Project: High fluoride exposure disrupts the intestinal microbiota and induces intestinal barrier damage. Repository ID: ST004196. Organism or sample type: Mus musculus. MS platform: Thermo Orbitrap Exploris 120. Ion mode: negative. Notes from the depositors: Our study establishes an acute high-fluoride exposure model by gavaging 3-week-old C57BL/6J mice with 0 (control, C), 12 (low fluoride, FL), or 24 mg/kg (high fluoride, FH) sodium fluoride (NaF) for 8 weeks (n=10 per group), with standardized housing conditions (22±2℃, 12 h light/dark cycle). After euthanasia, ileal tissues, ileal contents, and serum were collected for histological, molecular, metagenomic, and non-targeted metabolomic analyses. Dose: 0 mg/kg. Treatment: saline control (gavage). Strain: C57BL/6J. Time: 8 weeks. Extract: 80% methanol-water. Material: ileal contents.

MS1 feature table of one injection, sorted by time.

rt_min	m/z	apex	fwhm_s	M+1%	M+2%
5.11	503.300	9.6e5	3	37	-
5.11	359.206	7.4e5	2	-	-
5.12	447.311	2.4e6	3	26	-
5.12	459.333	2.3e6	2	29	-
5.12	471.311	2.2e6	3	36	-
5.12	419.316	1.3e6	2	-	-
5.12	879.597	9.2e5	3	46	-
5.12	386.200	6.6e5	12	-	-
5.12	225.061	5.6e5	64	-	-
5.12	517.317	1.9e6	3	37	-
5.12	531.290	9.3e5	7	-	-
5.12	199.805	8.2e5	4	-	-
5.12	467.310	6.2e5	8	-	-
5.12	560.300	5.3e5	3	26	-
5.13	462.321	1.9e6	4	30	-
5.13	510.289	5.8e5	8	-	-
5.13	873.608	3.7e6	2	54	18
5.13	493.316	1.4e6	8	-	-
5.13	793.509	1.1e6	2	59	-
5.13	501.298	1.1e6	2	-	-
5.13	547.236	8.8e5	2	32	-
5.13	920.562	5.5e5	3	-	-
5.13	931.646	5.0e5	3	-	-
5.14	485.147	2.6e6	2	37	-
5.14	777.514	1.7e6	2	47	-
5.14	921.574	1.5e6	3	58	-
5.14	381.173	1.3e6	19	34	-
5.14	500.203	1.3e6	7	-	-
5.14	511.326	1.3e6	3	27	-
5.14	88.842	1.1e6	2	-	-
5.14	839.602	1.1e6	2	53	29
5.14	551.286	1.0e6	3	32	-
5.14	539.214	9.1e5	3	27	43
5.14	863.603	8.4e5	3	-	-
5.14	531.284	6.5e5	3	-	-
5.14	430.262	6.4e5	3	-	-
5.14	116.931	5.3e5	2	-	-
5.14	492.762	2.4e6	3	56	-
5.14	509.221	2.4e6	3	41	9
5.14	87.065	1.8e6	2	-	-
5.14	459.272	1.6e6	3	41	-
5.14	591.135	1.3e6	3	43	-
5.14	87.176	8.8e5	2	-	-
5.14	821.554	8.2e5	2	37	-
5.14	805.558	7.3e5	2	39	-
5.14	489.215	7.2e5	2	-	-
5.14	688.908	6.3e5	2	71	-
5.14	117.019	5.5e5	52	-	-
5.14	835.547	5.0e5	2	-	-
5.15	280.621	5.3e5	3	-	-
5.15	813.590	2.7e6	2	59	-
5.15	829.582	1.2e6	2	56	-
5.15	179.056	9.5e5	48	-	-
5.15	637.394	7.2e5	3	37	-
5.15	562.247	6.7e5	4	-	-
5.15	484.764	5.8e5	3	-	-
5.16	421.295	2.4e6	3	34	-
5.16	457.272	6.1e5	3	28	-
5.16	639.410	5.6e5	4	38	-
5.16	855.597	3.5e6	2	59	-
5.16	481.281	1.6e6	9	-	-
5.16	416.301	1.3e6	2	21	-
5.16	575.285	9.9e5	3	38	-
5.16	352.158	9.6e5	9	-	-
5.16	519.258	8.7e5	2	-	-
5.16	864.606	5.3e5	3	-	-
5.17	489.194	3.7e6	2	29	-
5.17	779.546	3.3e6	2	57	-
5.17	871.591	2.1e6	2	51	-
5.17	524.232	9.6e5	8	-	-
5.17	853.582	7.2e5	2	58	-
5.17	795.540	1.4e6	2	-	-
5.17	499.285	7.6e5	2	47	-
5.17	404.301	6.6e5	3	-	-
5.18	509.311	1.1e6	3	35	-
5.18	491.755	9.8e5	3	61	-
5.18	459.295	8.9e5	3	28	28
5.18	490.263	6.7e5	10	-	-
5.18	261.113	6.6e5	3	-	-
5.18	520.363	5.7e5	5	40	-
5.18	445.295	1.6e6	3	30	-
5.18	473.327	6.5e5	4	27	-
5.18	491.301	5.8e5	3	-	-
5.18	227.107	5.6e5	2	-	-
5.18	501.287	5.1e5	8	-	-
5.19	595.384	2.5e6	3	39	-
5.19	589.283	1.6e6	12	-	-
5.19	523.327	9.4e5	3	33	-
5.19	527.304	7.1e5	3	27	-
5.20	495.332	2.3e6	3	27	-
5.20	477.322	9.7e5	3	-	-
5.20	463.341	7.0e5	4	36	-
5.20	509.348	6.6e5	6	33	-
5.20	479.337	2.0e6	4	27	-
5.20	411.333	5.0e5	2	-	-
5.21	590.286	6.0e5	11	-	-
5.21	432.275	5.9e5	2	28	-
5.21	512.299	1.1e6	2	-	-
5.22	565.301	1.2e6	3	34	-
5.22	499.309	1.1e6	6	38	-
